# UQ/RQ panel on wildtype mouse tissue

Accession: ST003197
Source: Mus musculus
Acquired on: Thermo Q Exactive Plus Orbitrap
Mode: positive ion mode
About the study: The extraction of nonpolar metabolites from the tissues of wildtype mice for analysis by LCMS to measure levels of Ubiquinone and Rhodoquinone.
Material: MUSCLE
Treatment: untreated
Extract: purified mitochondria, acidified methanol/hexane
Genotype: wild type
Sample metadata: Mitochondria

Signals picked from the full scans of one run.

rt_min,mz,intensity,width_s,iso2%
7.09,963.708,1.6e4,6,-
7.10,615.586,5.5e4,15,-
7.10,682.483,2.0e4,22,-
7.10,664.651,1.8e4,26,-
7.10,689.534,1.6e4,8,-
7.10,791.560,1.5e4,12,-
7.10,733.546,1.4e4,23,-
7.10,927.816,1.4e4,3,-
7.11,817.450,3.0e4,31,-
7.11,730.423,2.9e4,7,-
7.11,936.721,2.5e4,15,-
7.11,781.750,2.5e4,9,-
7.11,713.443,2.5e4,12,-
7.11,884.692,2.2e4,6,-
7.11,891.678,2.1e4,6,-
7.11,693.466,1.7e4,4,-
7.11,835.576,1.7e4,9,-
7.11,933.686,1.7e4,7,-
7.11,918.703,1.7e4,10,-
7.11,611.355,1.5e4,19,-
7.11,761.577,1.4e4,38,-
7.12,776.789,3.1e4,9,-
7.12,651.649,2.0e4,20,-
7.12,777.787,1.6e4,8,-
7.12,865.666,1.4e4,5,-
7.13,887.690,1.6e4,6,-
7.13,777.575,1.4e4,10,-
7.13,759.757,1.4e4,10,-
7.14,804.820,1.9e4,11,-
7.15,650.647,3.7e4,22,-
7.15,931.781,3.0e4,7,-
7.15,932.767,1.9e4,6,-
7.16,916.846,1.8e4,9,-
7.16,939.714,1.5e4,8,-
7.17,753.512,2.0e4,15,-
7.17,951.696,1.9e4,11,-
7.17,907.657,1.7e4,7,-
7.18,690.524,1.6e4,12,-
7.20,617.471,1.7e4,6,-
7.21,843.702,1.6e4,11,-
7.22,704.518,2.3e4,101,-
7.22,898.757,1.6e4,6,-
7.23,862.787,6.0e4,9,-
7.23,857.689,2.8e4,10,-
7.23,943.724,1.4e4,6,-
7.24,615.575,5.6e4,7,-
7.24,924.760,1.6e4,5,-
7.25,836.770,2.7e4,7,30
7.25,638.607,2.6e4,6,-
7.25,727.460,1.9e4,23,-
7.25,719.547,1.4e4,18,-
7.26,841.729,3.6e4,7,-
7.27,788.617,1.5e4,4,-
7.27,731.486,1.4e4,3,-
7.31,920.709,3.5e4,33,-
7.31,885.688,3.1e4,13,-
7.31,935.703,2.9e4,8,-
7.31,631.550,2.7e4,12,-
7.31,872.747,1.7e4,9,-
7.31,645.510,1.6e4,9,-
7.31,941.703,1.6e4,9,-
7.31,892.677,1.5e4,9,-
7.33,601.468,1.8e4,12,-
7.35,626.666,3.8e4,27,-
7.36,917.700,2.2e4,16,-
7.36,661.503,2.0e4,16,-
7.36,748.557,1.8e4,7,-
7.37,993.748,1.7e4,11,-
7.37,817.471,1.6e4,7,-
7.37,835.571,1.6e4,6,-
7.37,791.556,1.6e4,4,-
7.37,879.621,1.5e4,8,-
7.39,646.647,1.5e4,39,-
7.40,928.850,4.2e4,11,-
7.40,992.746,2.6e4,12,-
7.40,645.503,1.9e4,12,-
7.40,976.764,1.4e4,15,-
7.41,949.762,6.5e4,10,30
7.41,965.727,4.8e4,12,-
7.41,926.753,4.5e4,11,-
7.41,931.861,2.0e4,7,-
7.41,721.502,1.6e4,22,-
7.41,841.676,1.4e4,7,-
7.42,879.604,2.0e4,9,-
7.42,832.634,1.4e4,6,-
7.42,617.468,1.4e4,6,-
7.43,673.524,1.7e4,31,-
7.44,930.851,4.0e4,7,-
7.44,677.478,2.1e4,32,-
7.45,967.729,3.3e4,14,-
7.45,700.557,1.7e4,30,-
7.46,682.491,1.4e4,5,-
7.47,649.438,1.9e4,12,-
7.47,617.471,1.5e4,30,-
7.47,648.470,1.5e4,16,-
7.47,647.472,1.5e4,7,-
7.48,884.786,2.9e4,9,-
7.48,810.551,2.4e4,80,-
7.48,796.529,2.4e4,55,-
7.48,817.472,2.1e4,6,-
